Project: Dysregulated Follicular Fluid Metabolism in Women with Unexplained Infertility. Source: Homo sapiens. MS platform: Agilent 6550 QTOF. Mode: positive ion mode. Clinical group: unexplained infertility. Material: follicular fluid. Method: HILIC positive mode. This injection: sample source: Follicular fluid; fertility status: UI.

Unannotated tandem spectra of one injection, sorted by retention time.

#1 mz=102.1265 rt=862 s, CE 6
100.0181 (12), 100.0808 (56), 100.1098 (49), 102.1263 (999)

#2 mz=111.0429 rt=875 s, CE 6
100.0180 (8), 100.0495 (7), 108.0666 (7), 108.0800 (23), 109.0745 (14), 111.0429 (999)

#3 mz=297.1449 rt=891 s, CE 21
100.0746 (555), 102.0522 (566), 111.0900 (780), 113.0696 (999), 114.0532 (719), 115.0844 (589), 125.1073 (537), 127.0838 (659), 130.0487 (900), 135.0094 (842), 136.9293 (443), 142.0462 (445), 161.0647 (532), 171.1117 (609), 176.0714 (565), 202.0852 (869), 208.0574 (635), 225.0840 (485), 226.0688 (548), 238.1081 (512), 259.1095 (602), 261.1263 (537), 267.1348 (648), 273.1234 (755), 280.1178 (841), 281.1230 (462), 293.1481 (498), 297.1449 (567)

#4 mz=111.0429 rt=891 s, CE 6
102.0520 (20), 108.0443 (7), 108.0799 (5), 109.0494 (21), 109.0751 (22), 111.0424 (999)

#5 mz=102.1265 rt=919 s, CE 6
100.0204 (17), 100.0389 (14), 100.0772 (52), 100.1095 (28), 102.1263 (999)

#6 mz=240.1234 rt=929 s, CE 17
102.0536 (25), 102.0896 (85), 103.0188 (18), 104.1056 (23), 108.0422 (30), 112.0965 (21), 114.1261 (79), 116.1039 (17), 124.0858 (64), 127.0231 (22), 130.0488 (21), 131.0138 (19), 131.1164 (16), 133.0303 (23), 135.0088 (31), 136.9302 (18), 159.0455 (92), 202.0861 (20), 204.1010 (25), 217.0477 (60), 223.9747 (39), 230.0995 (22), 231.0632 (33), 234.0905 (18), 235.0587 (999), 236.0617 (60), 237.0583 (36), 240.1231 (45)

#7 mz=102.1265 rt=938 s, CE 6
100.0424 (9), 100.0745 (49), 100.0811 (38), 100.1086 (10), 102.1264 (999)

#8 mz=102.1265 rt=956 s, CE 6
100.0476 (6), 100.0749 (51), 100.1098 (36), 102.1263 (999)

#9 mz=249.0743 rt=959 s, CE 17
100.0732 (232), 102.0518 (159), 104.1058 (173), 107.0589 (157), 108.0425 (283), 110.0594 (157), 112.0972 (228), 114.0518 (180), 114.1265 (320), 116.0678 (216), 124.0854 (310), 126.0526 (208), 127.0205 (281), 130.0491 (247), 130.0637 (257), 131.0130 (172), 132.0620 (207), 135.0083 (253), 136.9290 (286), 156.0630 (215), 159.0473 (253), 164.9271 (301), 190.0494 (151), 218.0818 (272), 223.9730 (231), 234.0943 (194), 246.2397 (257), 249.0740 (999)

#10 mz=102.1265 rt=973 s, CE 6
100.0194 (13), 100.0367 (20), 100.0811 (28), 100.1122 (16), 102.1263 (999)

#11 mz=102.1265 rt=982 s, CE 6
100.0195 (51), 100.0389 (18), 100.0797 (60), 100.1084 (12), 102.1263 (999)

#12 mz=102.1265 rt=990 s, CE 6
100.0215 (6), 100.0780 (29), 100.1092 (28), 102.1264 (999)

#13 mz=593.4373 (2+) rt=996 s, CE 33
102.0665 (132), 111.1141 (42), 115.0844 (42), 116.1053 (50), 117.0886 (72), 123.1141 (49), 124.0790 (37), 124.5798 (33), 131.0705 (29), 133.0847 (999), 134.0867 (45), 143.0795 (59), 157.0951 (30), 164.9277 (176), 177.1088 (160), 195.0618 (36), 236.0320 (30), 266.1039 (75), 266.8761 (70), 284.8847 (58), 285.0359 (32), 346.8257 (28), 368.8074 (26), 391.1484 (37), 576.3773 (48), 598.3914 (39), 601.4561 (119), 602.4559 (37)

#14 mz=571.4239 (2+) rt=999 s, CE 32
102.0658 (287), 116.1058 (140), 124.0782 (86), 133.0845 (999), 135.1154 (76), 143.0806 (206), 157.0948 (103), 158.1278 (74), 164.9275 (212), 169.0987 (92), 177.1100 (263), 195.0621 (112), 223.0602 (91), 266.1013 (192), 266.8763 (153), 281.1574 (81), 362.8037 (87), 406.8026 (70), 456.9371 (77), 557.4333 (327), 558.4370 (155), 561.2612 (74), 561.2980 (79), 569.3840 (98), 576.3204 (72), 576.3752 (69), 577.3946 (94), 579.4163 (107)

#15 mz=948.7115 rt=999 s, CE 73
107.0464 (484), 115.0813 (720), 119.0824 (373), 122.0683 (352), 129.0646 (325), 133.0871 (317), 135.0770 (333), 136.0706 (335), 164.9296 (999), 167.0807 (385), 177.1086 (345), 180.9020 (857), 189.1622 (424), 213.1629 (318), 227.1965 (341), 255.1072 (318), 280.1169 (404), 389.0268 (311), 390.8026 (500), 408.8098 (491), 424.7772 (886), 486.7378 (392), 492.7581 (350), 522.8593 (374), 526.7246 (699), 592.7097 (325), 692.6451 (372), 761.6795 (380)

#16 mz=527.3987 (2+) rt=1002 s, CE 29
100.0740 (126), 104.1066 (88), 104.9996 (185), 114.0891 (76), 116.1056 (999), 124.0794 (77), 127.1107 (128), 133.0834 (454), 141.1015 (99), 143.0784 (166), 146.0918 (81), 153.0072 (86), 164.9272 (195), 177.1126 (77), 186.1207 (83), 198.1228 (102), 266.1020 (210), 282.2784 (203), 327.2480 (94), 329.1697 (107), 355.2816 (99), 365.1062 (118), 372.0167 (119), 469.3224 (143), 507.2849 (96), 513.4075 (405), 519.2914 (179), 533.2689 (81)

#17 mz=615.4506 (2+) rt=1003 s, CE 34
133.0850 (54), 143.0793 (29), 160.0732 (27), 164.9275 (38), 174.0896 (552), 175.0923 (76), 192.0998 (55), 195.0629 (999), 196.0664 (69), 215.1146 (25), 224.1254 (65), 236.1260 (76), 336.1550 (26), 348.1571 (24), 365.1819 (85), 366.1862 (21), 368.1798 (27), 386.8328 (21), 395.1920 (34), 397.2085 (362), 398.2111 (90), 436.1933 (24), 448.1916 (162), 449.1968 (50), 577.2503 (33), 607.2594 (32), 609.2747 (205), 610.2780 (79)

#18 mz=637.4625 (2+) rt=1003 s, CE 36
100.0744 (110), 102.0628 (107), 107.0484 (125), 109.1003 (135), 116.1057 (260), 117.0876 (120), 125.1320 (152), 133.0843 (999), 134.0871 (125), 143.0808 (135), 148.0638 (106), 157.0954 (109), 164.9275 (309), 177.1104 (413), 223.0585 (244), 266.1005 (150), 266.9960 (159), 281.0493 (111), 288.8600 (105), 304.8601 (119), 355.0663 (136), 368.8174 (149), 390.8039 (216), 426.8198 (129), 428.7898 (180), 633.4322 (131), 635.3847 (175), 645.4877 (212)

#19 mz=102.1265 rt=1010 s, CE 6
100.0814 (53), 100.1112 (28), 102.1266 (999)

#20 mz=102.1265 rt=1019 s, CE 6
100.0492 (14), 100.0741 (24), 100.1120 (6), 102.1265 (999)

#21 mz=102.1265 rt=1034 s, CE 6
100.0208 (6), 100.0753 (46), 102.1263 (999)

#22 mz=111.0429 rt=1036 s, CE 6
100.0739 (30), 104.0682 (7), 105.0678 (6), 108.0479 (8), 108.0789 (13), 109.0605 (9), 109.0746 (52), 111.0423 (999)

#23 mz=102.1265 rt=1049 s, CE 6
100.0737 (12), 100.1091 (14), 102.1266 (999)

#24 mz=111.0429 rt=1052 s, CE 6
100.0968 (12), 108.0419 (14), 108.0674 (39), 108.0799 (37), 109.0512 (49), 109.0730 (30), 109.0979 (11), 111.0429 (999)

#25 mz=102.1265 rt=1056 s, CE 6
100.0355 (12), 100.0739 (18), 100.1121 (7), 102.1265 (999)

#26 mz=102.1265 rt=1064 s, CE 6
100.0741 (19), 100.0945 (6), 102.1264 (999)

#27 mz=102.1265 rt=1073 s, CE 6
100.1120 (5), 102.1264 (999)

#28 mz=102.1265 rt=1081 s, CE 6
100.0737 (6), 102.1265 (999)

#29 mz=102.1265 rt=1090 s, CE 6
100.0757 (11), 102.1265 (999)

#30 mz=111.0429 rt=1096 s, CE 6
100.9851 (6), 103.0194 (10), 104.9785 (10), 105.0426 (8), 107.0583 (6), 108.0410 (35), 108.0792 (158), 109.0506 (122), 109.0826 (79), 111.0428 (999)

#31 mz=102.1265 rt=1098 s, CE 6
100.0812 (9), 102.1265 (999)

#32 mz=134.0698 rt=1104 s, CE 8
101.0700 (72), 102.0519 (21), 102.1271 (20), 103.0190 (38), 103.9541 (46), 104.9985 (60), 107.0149 (38), 107.0554 (24), 110.0601 (31), 110.0781 (24), 111.0424 (52), 112.0824 (21), 112.0974 (30), 119.0140 (77), 121.0986 (28), 130.0252 (31), 130.0624 (39), 130.1197 (19), 130.1567 (584), 131.0141 (85), 131.0712 (27), 131.1159 (138), 131.1592 (81), 132.0177 (19), 132.0620 (22), 132.0800 (20), 132.1183 (29), 134.0694 (999)

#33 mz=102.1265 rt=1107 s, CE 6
100.0774 (6), 102.1264 (999)

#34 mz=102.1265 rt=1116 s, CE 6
101.1026 (6), 102.1265 (999)

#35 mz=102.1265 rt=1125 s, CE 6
101.0726 (8), 102.1266 (999)

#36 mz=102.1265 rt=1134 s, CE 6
100.0779 (6), 102.1265 (999)

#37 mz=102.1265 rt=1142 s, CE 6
100.0744 (27), 102.1266 (999)

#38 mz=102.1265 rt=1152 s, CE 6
101.1067 (7), 102.1266 (999)

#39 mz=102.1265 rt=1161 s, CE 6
102.1265 (999)

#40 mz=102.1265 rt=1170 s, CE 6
100.0737 (19), 102.1264 (999)

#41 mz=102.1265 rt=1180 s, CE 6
100.0753 (8), 102.1265 (999)

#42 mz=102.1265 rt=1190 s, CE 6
100.0737 (9), 102.1265 (999)

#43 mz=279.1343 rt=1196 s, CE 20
100.0740 (149), 103.0195 (63), 104.9982 (66), 106.0843 (117), 119.0590 (147), 131.0138 (85), 135.0107 (168), 149.0204 (107), 153.0468 (234), 154.0313 (96), 159.0458 (269), 160.1298 (83), 176.0710 (135), 202.0882 (97), 204.0654 (249), 221.0192 (136), 224.1160 (103), 229.0985 (97), 230.1369 (97), 238.1088 (100), 247.1093 (103), 256.2597 (58), 257.0926 (86), 271.2175 (66), 274.2719 (565), 275.1046 (123), 277.1201 (83), 279.1346 (999)

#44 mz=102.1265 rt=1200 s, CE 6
100.0807 (8), 102.1266 (999)

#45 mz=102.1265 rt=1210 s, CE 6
100.0745 (21), 100.1090 (6), 102.1267 (999)

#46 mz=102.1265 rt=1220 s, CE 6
100.0911 (6), 100.1086 (7), 102.1264 (999)

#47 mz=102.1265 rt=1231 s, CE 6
100.0737 (11), 102.1266 (999)

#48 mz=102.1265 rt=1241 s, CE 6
100.0815 (12), 102.1266 (999)

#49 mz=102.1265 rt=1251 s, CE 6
100.0742 (20), 100.0948 (11), 102.1264 (999)

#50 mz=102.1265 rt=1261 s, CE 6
100.0758 (11), 102.1265 (999)

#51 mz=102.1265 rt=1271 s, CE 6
100.0759 (15), 102.1264 (999)
